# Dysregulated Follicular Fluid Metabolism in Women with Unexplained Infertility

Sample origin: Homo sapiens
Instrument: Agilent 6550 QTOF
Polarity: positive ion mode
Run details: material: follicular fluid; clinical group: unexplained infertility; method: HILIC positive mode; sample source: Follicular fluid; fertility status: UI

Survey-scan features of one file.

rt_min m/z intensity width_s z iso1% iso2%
1.89 711.539 6.1e3 32 1 52 -
1.89 367.332 5.2e3 41 - - -
1.89 133.076 4.4e3 23 - - -
1.89 903.729 3.5e3 42 - - -
1.89 114.099 3.4e3 29 - - -
1.89 419.311 3.1e3 34 - - -
1.89 664.595 2.7e3 18 - - -
1.89 502.314 2.5e3 18 - - -
1.89 351.174 2.4e3 40 - - -
1.89 177.056 2.4e3 23 - - -
1.89 628.542 2.4e3 34 - - -
1.89 559.511 2.3e3 18 - - -
1.89 186.122 2.3e3 25 - - -
1.89 433.238 2.2e3 24 - - -
1.89 407.192 2.1e3 45 - - -
1.89 539.536 2.0e3 61 - - -
1.93 915.801 4.4e3 36 1 66 -
1.93 272.256 3.5e3 51 - - -
1.93 913.786 2.8e3 27 - - -
1.93 348.155 2.1e3 45 - - -
1.98 130.107 5.2e3 58 - - -
1.98 235.199 5.1e3 23 - - -
1.98 566.318 4.6e3 78 - - -
1.98 550.380 3.3e3 68 - - -
1.98 595.583 2.8e3 23 - - -
1.98 589.454 2.6e3 25 - - -
2.03 548.362 4.4e3 91 - - -
2.03 421.208 3.1e3 73 - - -
2.10 858.588 5.0e3 30 1 58 -
2.10 570.349 4.2e3 84 - - -
2.10 874.659 4.1e3 24 1 48 -
2.10 868.648 3.5e3 33 1 47 -
2.10 862.502 3.3e3 51 - - -
2.10 872.545 3.0e3 24 - - -
2.10 890.531 2.9e3 25 - - -
2.10 846.630 2.6e3 16 - - -
2.10 864.510 2.4e3 33 - - -
2.10 900.674 2.2e3 16 - - -
2.14 844.517 5.6e3 33 1 56 -
2.14 976.621 5.1e3 55 1 59 -
